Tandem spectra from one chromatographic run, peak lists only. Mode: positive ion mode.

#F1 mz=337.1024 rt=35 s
85.021 (11), 187.094 (12), 224.938 (9), 240.222 (15), 264.115 (11), 299.157 (12), 305.006 (15), 306.990 (9), 320.175 (15), 337.102 (100)

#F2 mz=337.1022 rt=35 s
118.063 (5), 124.120 (6), 192.984 (4), 214.949 (5), 230.134 (4), 257.192 (4), 284.156 (6), 297.139 (5), 316.984 (6), 337.101 (100)

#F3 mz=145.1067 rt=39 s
82.066 (25), 84.083 (100), 85.085 (10), 86.064 (22), 87.072 (12), 105.005 (8), 121.023 (10), 126.091 (90), 127.088 (12), 145.106 (46)

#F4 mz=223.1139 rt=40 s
135.041 (5), 143.069 (6), 150.090 (4), 158.095 (14), 159.099 (7), 176.052 (4), 176.105 (100), 177.109 (4), 177.125 (5), 223.112 (10)

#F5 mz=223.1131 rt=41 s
85.100 (4), 105.070 (5), 114.145 (3), 119.074 (4), 120.078 (3), 158.096 (28), 176.106 (100), 177.111 (14), 179.068 (4), 205.097 (4)

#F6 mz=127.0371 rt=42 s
84.938 (13), 84.962 (39), 102.970 (12), 109.060 (6), 127.039 (100)

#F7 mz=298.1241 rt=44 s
127.149 (9), 137.108 (10), 153.041 (9), 153.088 (10), 212.958 (10), 225.993 (9), 234.038 (9), 239.130 (9), 287.108 (10), 298.127 (100)

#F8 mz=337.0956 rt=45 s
133.030 (85), 140.072 (100), 150.055 (61), 191.027 (61), 192.094 (89), 196.101 (83), 226.109 (67), 238.896 (65), 314.362 (96), 314.972 (70)

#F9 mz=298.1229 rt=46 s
131.004 (13), 152.069 (10), 194.999 (9), 213.036 (12), 221.119 (9), 232.960 (10), 248.997 (21), 280.158 (9), 292.018 (9), 298.122 (100)

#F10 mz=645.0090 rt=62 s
138.992 (56), 264.981 (80), 282.949 (70), 342.768 (70), 350.100 (100), 355.011 (60), 438.044 (64), 483.404 (74), 523.940 (64), 641.518 (74)

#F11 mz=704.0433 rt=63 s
204.083 (7), 337.209 (12), 414.354 (10), 590.287 (7), 597.797 (7), 638.279 (7), 643.960 (22), 644.013 (100), 645.031 (7), 650.311 (8)

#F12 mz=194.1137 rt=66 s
97.028 (8), 99.990 (10), 102.975 (9), 107.052 (10), 135.042 (43), 169.945 (10), 170.104 (12), 188.976 (11), 190.956 (6), 194.117 (100)

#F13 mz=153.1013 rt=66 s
95.089 (7), 99.990 (5), 109.025 (5), 123.091 (12), 129.014 (4), 130.014 (6), 131.975 (10), 135.092 (12), 141.031 (5), 153.099 (100)

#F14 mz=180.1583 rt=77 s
109.074 (100), 126.975 (29), 131.016 (51), 157.974 (63), 158.965 (49), 161.036 (29), 162.010 (47), 168.098 (48), 174.988 (31), 178.127 (36)

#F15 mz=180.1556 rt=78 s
84.956 (31), 102.973 (20), 109.076 (100), 134.930 (15), 140.032 (22), 158.996 (23), 167.024 (19), 173.004 (26), 176.982 (34), 180.155 (43)

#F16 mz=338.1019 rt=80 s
152.994 (28), 160.956 (34), 165.000 (32), 192.926 (27), 206.196 (32), 216.051 (27), 229.003 (26), 298.852 (34), 310.088 (29), 338.102 (100)

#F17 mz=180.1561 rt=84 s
77.037 (26), 105.032 (55), 109.073 (100), 129.073 (28), 134.984 (29), 147.033 (29), 150.986 (41), 159.976 (27), 175.988 (27), 180.156 (63)

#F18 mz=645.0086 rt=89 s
285.954 (21), 400.335 (20), 424.059 (22), 473.034 (26), 496.586 (20), 504.953 (21), 514.847 (21), 552.520 (20), 553.942 (22), 645.015 (100)

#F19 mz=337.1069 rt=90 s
122.975 (47), 152.951 (45), 273.027 (49), 296.950 (49), 298.341 (69), 301.125 (49), 309.116 (57), 310.073 (51), 318.229 (100), 320.198 (51)

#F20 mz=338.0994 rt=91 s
85.028 (58), 109.076 (84), 127.082 (97), 180.086 (66), 244.872 (74), 251.958 (61), 288.068 (82), 308.809 (61), 328.840 (74), 331.218 (100)

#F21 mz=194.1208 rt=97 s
91.054 (59), 108.053 (43), 135.043 (100), 147.072 (59), 152.967 (61), 157.023 (76), 170.958 (48), 178.998 (50), 183.021 (67), 188.999 (52)

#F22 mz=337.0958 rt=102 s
93.070 (68), 131.001 (58), 151.981 (68), 198.985 (58), 228.888 (58), 243.238 (100), 258.936 (74), 285.098 (84), 295.980 (71), 335.218 (74)

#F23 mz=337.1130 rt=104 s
128.104 (75), 140.066 (52), 154.005 (61), 167.020 (68), 198.009 (52), 263.037 (61), 267.038 (57), 280.950 (70), 299.078 (57), 331.226 (100)

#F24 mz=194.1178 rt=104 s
83.084 (6), 105.039 (13), 112.993 (9), 122.025 (6), 135.042 (10), 142.122 (6), 157.010 (8), 170.968 (7), 183.001 (7), 194.114 (100)

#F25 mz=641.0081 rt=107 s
250.104 (59), 319.095 (96), 379.743 (62), 397.262 (52), 431.752 (52), 450.830 (57), 465.469 (54), 527.327 (59), 622.446 (54), 641.001 (100)

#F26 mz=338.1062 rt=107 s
131.003 (22), 147.039 (22), 158.926 (27), 187.001 (23), 293.158 (24), 302.899 (32), 304.859 (22), 308.090 (23), 335.682 (38), 338.106 (100)

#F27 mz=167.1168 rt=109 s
84.961 (43), 102.971 (11), 122.084 (5), 123.091 (17), 124.095 (4), 143.998 (14), 149.105 (32), 150.104 (6), 162.006 (18), 167.118 (100)

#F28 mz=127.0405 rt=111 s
84.962 (71), 102.944 (7), 108.050 (5), 109.020 (11), 120.978 (5), 127.039 (100)

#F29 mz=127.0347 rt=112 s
80.996 (7), 83.052 (5), 84.052 (5), 84.961 (100), 86.956 (6), 102.972 (31), 104.906 (8), 109.030 (16), 110.034 (7), 119.000 (7)

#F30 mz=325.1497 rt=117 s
88.941 (8), 164.933 (6), 165.057 (5), 181.086 (49), 182.084 (8), 234.062 (5), 252.082 (6), 317.821 (6), 323.170 (8), 325.147 (100)

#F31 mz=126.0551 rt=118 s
81.054 (7), 82.068 (35), 84.940 (7), 84.962 (100), 85.946 (6), 96.103 (9), 102.970 (25), 108.046 (27), 120.978 (15), 126.054 (60)

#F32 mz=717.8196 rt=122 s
138.053 (91), 144.067 (16), 168.065 (85), 169.071 (18), 186.075 (27), 204.084 (100), 205.083 (17), 261.120 (19), 366.138 (96), 704.402 (17)

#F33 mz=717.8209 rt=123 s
126.050 (9), 138.055 (53), 168.064 (43), 204.086 (100), 205.089 (11), 366.136 (64), 367.142 (10), 375.067 (10), 704.355 (18), 705.366 (10)

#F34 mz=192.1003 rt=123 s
135.039 (8), 139.981 (7), 150.066 (10), 151.094 (10), 153.012 (5), 176.097 (9), 181.062 (5), 186.938 (6), 192.102 (100)

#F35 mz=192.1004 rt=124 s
135.045 (6), 150.092 (9), 160.040 (5), 167.978 (4), 172.967 (7), 178.971 (10), 180.035 (5), 186.996 (7), 192.099 (100)

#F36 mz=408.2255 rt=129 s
118.086 (100), 160.060 (8), 244.873 (8), 245.034 (10), 265.122 (7), 297.147 (7), 312.273 (8), 339.218 (15), 361.976 (7), 397.074 (7)

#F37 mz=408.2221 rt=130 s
76.022 (8), 118.086 (100), 121.990 (8), 173.971 (9), 210.899 (9), 285.003 (8), 337.834 (9), 339.222 (18), 369.027 (12), 406.200 (11)

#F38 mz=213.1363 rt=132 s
84.964 (3), 105.070 (47), 106.076 (7), 118.001 (3), 123.095 (3), 138.041 (2), 142.989 (3), 143.994 (6), 162.006 (2), 213.137 (100)

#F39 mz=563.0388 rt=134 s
271.030 (8), 277.192 (5), 290.008 (5), 291.147 (26), 292.146 (5), 293.011 (100), 294.013 (18), 311.025 (8), 344.992 (5), 363.001 (5)

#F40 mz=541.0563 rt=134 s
86.006 (5), 108.045 (8), 134.026 (5), 156.011 (24), 158.005 (5), 271.031 (100), 272.030 (18), 345.002 (5), 362.991 (7), 417.015 (5)

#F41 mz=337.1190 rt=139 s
129.109 (73), 177.001 (100), 177.050 (97), 184.098 (82), 224.913 (94), 288.958 (79), 291.111 (76), 319.388 (94), 331.213 (73), 332.205 (73)

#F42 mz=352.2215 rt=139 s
124.076 (5), 152.098 (6), 165.097 (6), 166.108 (10), 186.108 (7), 223.144 (24), 272.885 (6), 279.168 (7), 334.209 (7), 352.222 (100)

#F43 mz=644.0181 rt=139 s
138.056 (35), 223.083 (35), 399.707 (35), 403.247 (38), 441.392 (40), 477.421 (39), 506.620 (36), 561.998 (48), 567.434 (38), 641.005 (100)

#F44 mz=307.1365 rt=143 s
84.961 (7), 139.061 (18), 200.061 (8), 243.084 (13), 259.115 (22), 269.938 (9), 275.111 (61), 290.133 (51), 305.112 (9), 307.139 (100)

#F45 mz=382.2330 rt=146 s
195.105 (8), 239.132 (9), 243.991 (8), 253.152 (22), 318.937 (8), 331.215 (13), 334.068 (8), 338.901 (8), 347.355 (13), 382.232 (100)

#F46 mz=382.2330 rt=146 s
170.120 (7), 186.123 (6), 189.009 (9), 221.131 (7), 253.153 (12), 279.184 (8), 313.202 (12), 331.211 (11), 350.400 (7), 382.231 (100)

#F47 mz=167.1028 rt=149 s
84.962 (100), 95.048 (7), 120.979 (12), 123.086 (8), 125.984 (27), 143.993 (11), 144.960 (8), 151.082 (7), 162.006 (55), 167.104 (40)

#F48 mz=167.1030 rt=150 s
84.961 (100), 98.979 (7), 102.966 (12), 123.089 (5), 125.089 (7), 125.986 (15), 139.987 (9), 140.965 (5), 143.997 (44), 167.103 (89)

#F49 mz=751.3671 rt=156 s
138.055 (77), 168.064 (63), 181.097 (14), 186.075 (33), 199.107 (15), 204.086 (79), 366.132 (100), 367.143 (20), 426.233 (15), 545.294 (58)

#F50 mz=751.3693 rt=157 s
126.054 (12), 138.054 (71), 168.065 (37), 186.074 (13), 199.106 (18), 204.084 (78), 366.136 (100), 367.138 (18), 545.293 (34), 670.344 (13)

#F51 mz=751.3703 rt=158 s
138.053 (52), 168.065 (25), 186.078 (13), 204.083 (53), 294.182 (10), 366.138 (100), 367.137 (16), 545.287 (23), 546.290 (12), 589.811 (9)

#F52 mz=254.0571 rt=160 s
92.053 (41), 94.062 (5), 99.059 (11), 108.046 (18), 147.079 (16), 156.011 (42), 188.080 (9), 190.101 (10), 236.132 (6), 254.057 (100)

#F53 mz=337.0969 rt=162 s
109.078 (72), 129.100 (100), 197.053 (75), 205.019 (83), 227.185 (86), 228.013 (86), 283.103 (83), 297.888 (81), 300.113 (75), 308.080 (89)

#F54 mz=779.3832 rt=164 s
126.054 (20), 138.054 (50), 168.064 (33), 199.108 (25), 204.084 (23), 234.112 (11), 366.139 (100), 367.146 (22), 545.293 (16), 569.216 (11)

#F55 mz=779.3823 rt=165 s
126.054 (12), 138.055 (44), 139.060 (14), 142.124 (20), 168.062 (53), 204.086 (51), 366.134 (100), 367.140 (19), 545.292 (26), 546.302 (13)

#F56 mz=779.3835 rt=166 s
138.055 (82), 168.064 (44), 186.072 (34), 204.084 (60), 205.089 (14), 366.136 (100), 367.143 (36), 545.293 (36), 617.832 (13), 618.329 (14)

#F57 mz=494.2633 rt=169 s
147.044 (16), 231.962 (13), 275.176 (11), 301.118 (21), 339.693 (13), 348.228 (11), 374.073 (12), 472.999 (14), 474.225 (15), 494.260 (100)

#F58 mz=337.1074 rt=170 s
86.097 (8), 120.082 (7), 151.998 (7), 197.087 (7), 239.045 (7), 274.040 (7), 331.192 (7), 331.213 (8), 335.181 (9), 337.104 (100)

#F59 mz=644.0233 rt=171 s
126.054 (78), 263.929 (64), 380.304 (64), 406.038 (62), 420.877 (66), 453.985 (70), 455.423 (88), 470.200 (100), 555.120 (64), 625.327 (66)

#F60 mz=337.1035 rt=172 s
86.098 (5), 109.076 (10), 126.089 (6), 130.052 (6), 176.100 (17), 210.955 (6), 226.972 (6), 303.903 (6), 335.197 (9), 337.105 (100)

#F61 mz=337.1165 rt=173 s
82.929 (60), 84.960 (64), 119.075 (70), 176.102 (96), 213.090 (100), 232.959 (68), 233.164 (62), 258.762 (62), 331.214 (80), 335.241 (68)

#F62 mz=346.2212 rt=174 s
85.031 (13), 88.039 (8), 203.128 (13), 274.950 (8), 287.151 (13), 289.134 (8), 312.970 (8), 317.017 (9), 321.095 (12), 346.218 (100)

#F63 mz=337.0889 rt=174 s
129.995 (89), 155.116 (68), 188.899 (74), 230.817 (79), 277.294 (89), 287.142 (71), 294.931 (100), 313.907 (82), 330.905 (82), 331.210 (74)

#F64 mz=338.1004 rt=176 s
153.124 (28), 219.018 (26), 242.100 (30), 258.937 (27), 313.211 (25), 318.945 (25), 320.891 (24), 329.074 (33), 336.223 (61), 338.105 (100)

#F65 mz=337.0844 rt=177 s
123.042 (64), 123.099 (78), 124.036 (67), 224.953 (76), 285.160 (64), 286.180 (69), 310.963 (69), 331.209 (87), 332.158 (73), 332.215 (100)

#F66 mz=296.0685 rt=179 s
84.047 (10), 93.057 (16), 123.016 (10), 134.061 (36), 136.071 (17), 146.066 (10), 147.117 (9), 198.021 (39), 262.176 (11), 296.067 (100)

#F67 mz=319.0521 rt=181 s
125.112 (47), 130.974 (46), 195.020 (47), 234.895 (56), 239.058 (41), 250.941 (56), 269.105 (54), 299.100 (41), 302.094 (100), 319.049 (96)

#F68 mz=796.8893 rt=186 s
138.053 (53), 168.066 (62), 169.060 (21), 204.087 (39), 291.209 (16), 366.136 (100), 367.139 (15), 524.804 (15), 643.711 (17), 716.379 (20)

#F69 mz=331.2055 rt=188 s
149.062 (12), 176.941 (11), 191.054 (10), 216.158 (11), 245.106 (10), 264.989 (10), 290.885 (10), 313.284 (12), 322.283 (10), 331.206 (100)

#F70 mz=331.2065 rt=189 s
138.040 (8), 149.056 (15), 157.104 (8), 162.101 (7), 222.058 (8), 235.009 (8), 249.077 (10), 263.958 (8), 329.188 (13), 331.205 (100)

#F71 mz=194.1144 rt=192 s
97.992 (7), 131.065 (9), 135.042 (12), 136.052 (17), 146.996 (7), 151.125 (7), 161.029 (8), 170.978 (16), 189.040 (10), 194.115 (100)

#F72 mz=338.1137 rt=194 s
127.032 (100), 133.089 (74), 162.929 (76), 170.985 (76), 195.095 (74), 220.027 (100), 223.047 (82), 263.130 (82), 319.149 (79), 331.213 (76)

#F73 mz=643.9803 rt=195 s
184.959 (81), 220.873 (81), 323.375 (74), 328.899 (100), 334.247 (79), 486.995 (88), 501.070 (86), 525.221 (84), 559.610 (79), 594.141 (74)

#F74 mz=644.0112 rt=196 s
215.924 (13), 363.928 (10), 406.489 (9), 414.997 (10), 461.003 (10), 463.850 (9), 488.752 (10), 641.452 (9), 641.603 (9), 644.019 (100)

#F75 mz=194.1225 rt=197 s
116.011 (14), 124.988 (16), 135.043 (100), 136.113 (14), 150.076 (20), 165.980 (20), 170.977 (19), 171.957 (13), 177.011 (24), 182.043 (26)

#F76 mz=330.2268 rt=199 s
85.030 (18), 123.117 (8), 149.059 (11), 216.056 (10), 218.156 (10), 221.027 (11), 255.112 (10), 309.884 (8), 319.080 (8), 330.223 (100)

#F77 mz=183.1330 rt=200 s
98.972 (12), 125.060 (8), 140.949 (8), 141.960 (20), 159.965 (18), 161.100 (11), 164.988 (9), 173.020 (10), 175.997 (10), 183.135 (100)

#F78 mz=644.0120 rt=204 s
158.995 (11), 288.134 (11), 351.329 (10), 367.082 (12), 368.144 (10), 398.483 (10), 412.692 (14), 558.916 (10), 639.566 (10), 644.010 (100)

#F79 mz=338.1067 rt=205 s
79.053 (51), 199.955 (38), 219.017 (37), 257.036 (42), 280.961 (37), 284.117 (52), 297.013 (38), 319.143 (40), 332.231 (42), 338.103 (100)

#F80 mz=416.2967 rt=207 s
121.106 (11), 123.119 (21), 163.107 (10), 252.908 (10), 313.018 (13), 332.207 (13), 360.870 (13), 378.987 (10), 408.710 (11), 416.298 (100)

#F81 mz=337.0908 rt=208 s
98.981 (47), 159.088 (54), 213.111 (47), 215.141 (49), 245.000 (65), 249.080 (63), 282.073 (63), 292.164 (53), 313.167 (79), 313.200 (100)

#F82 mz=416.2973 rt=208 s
264.925 (12), 283.092 (9), 298.226 (9), 313.121 (11), 317.095 (10), 321.200 (8), 345.904 (9), 348.105 (14), 406.087 (15), 416.303 (100)

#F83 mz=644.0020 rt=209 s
178.059 (10), 184.949 (12), 331.219 (10), 412.082 (9), 443.874 (10), 501.020 (13), 543.091 (9), 621.299 (11), 640.389 (11), 644.011 (100)

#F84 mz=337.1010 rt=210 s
116.987 (7), 162.112 (7), 216.120 (7), 227.821 (6), 233.003 (13), 255.074 (8), 287.985 (6), 293.947 (7), 331.218 (9), 337.103 (100)

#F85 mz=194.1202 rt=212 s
131.011 (9), 135.044 (15), 140.010 (8), 152.946 (6), 169.959 (5), 170.983 (4), 172.022 (7), 176.104 (6), 191.026 (6), 194.117 (100)

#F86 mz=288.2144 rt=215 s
85.030 (43), 86.033 (17), 206.955 (15), 229.111 (15), 229.144 (14), 230.143 (12), 230.927 (11), 251.976 (11), 265.076 (13), 288.215 (100)

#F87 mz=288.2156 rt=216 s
85.029 (29), 172.006 (8), 239.020 (9), 264.956 (8), 265.067 (10), 278.053 (8), 283.091 (8), 284.032 (11), 284.090 (9), 288.214 (100)

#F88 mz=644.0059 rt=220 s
295.068 (56), 367.840 (49), 372.165 (47), 383.827 (51), 389.901 (51), 466.549 (63), 521.989 (56), 597.012 (49), 640.991 (100), 641.663 (53)

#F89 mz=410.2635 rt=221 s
127.082 (7), 161.136 (7), 281.187 (37), 311.746 (7), 339.210 (9), 357.216 (8), 370.883 (10), 379.450 (7), 406.899 (8), 410.261 (100)

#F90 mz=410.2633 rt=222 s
195.113 (11), 195.146 (11), 207.154 (11), 234.974 (10), 279.161 (17), 281.178 (18), 282.182 (12), 344.942 (11), 369.072 (11), 410.263 (100)

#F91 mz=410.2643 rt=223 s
128.075 (10), 150.096 (10), 181.078 (9), 281.189 (51), 282.190 (10), 359.241 (9), 366.264 (13), 374.697 (13), 393.244 (10), 410.261 (100)

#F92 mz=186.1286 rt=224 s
84.963 (11), 116.998 (14), 118.935 (11), 145.104 (20), 160.004 (9), 162.989 (9), 163.112 (100), 181.109 (9), 182.127 (8), 186.129 (17)

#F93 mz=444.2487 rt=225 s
114.094 (13), 149.022 (16), 287.144 (12), 299.136 (10), 315.167 (43), 346.118 (11), 385.182 (9), 410.207 (11), 432.036 (13), 444.248 (100)

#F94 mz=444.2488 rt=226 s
133.087 (10), 186.110 (11), 257.133 (18), 258.038 (10), 270.125 (10), 315.163 (38), 316.004 (10), 386.890 (12), 435.515 (11), 444.245 (100)

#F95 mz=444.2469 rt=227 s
183.111 (9), 186.111 (10), 257.128 (13), 279.168 (42), 315.166 (32), 359.104 (10), 360.209 (10), 384.346 (10), 407.129 (10), 444.252 (100)

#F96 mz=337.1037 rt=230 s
167.055 (8), 178.016 (8), 192.087 (7), 194.945 (8), 205.937 (8), 295.240 (8), 299.133 (10), 330.655 (8), 335.218 (12), 337.105 (100)

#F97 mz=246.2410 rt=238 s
88.069 (4), 162.115 (5), 164.150 (4), 164.984 (4), 169.019 (4), 173.115 (4), 223.941 (4), 227.185 (6), 228.238 (10), 246.240 (100)

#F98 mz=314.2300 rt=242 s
85.031 (49), 139.029 (8), 149.058 (42), 150.058 (6), 257.020 (6), 270.114 (6), 295.234 (6), 299.162 (7), 312.218 (37), 314.229 (100)

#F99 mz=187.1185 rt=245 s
74.955 (8), 127.044 (8), 141.052 (9), 145.953 (8), 154.014 (9), 155.032 (8), 163.117 (9), 181.005 (12), 185.030 (8), 187.121 (100)

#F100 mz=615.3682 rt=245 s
239.178 (7), 253.196 (6), 349.283 (11), 367.296 (7), 385.310 (100), 386.308 (20), 403.321 (52), 404.322 (13), 421.330 (23), 579.353 (7)

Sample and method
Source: Homo sapiens
MS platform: impact
Study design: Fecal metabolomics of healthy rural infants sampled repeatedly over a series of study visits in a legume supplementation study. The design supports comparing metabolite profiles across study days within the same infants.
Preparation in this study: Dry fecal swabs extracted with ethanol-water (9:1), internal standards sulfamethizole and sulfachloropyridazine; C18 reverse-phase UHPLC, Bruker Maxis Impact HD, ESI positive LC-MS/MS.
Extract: ethanol-water (9:1)
Time: day 0
Material: feces
Method: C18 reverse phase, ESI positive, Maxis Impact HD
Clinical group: healthy
Data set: Malawi Legume Study
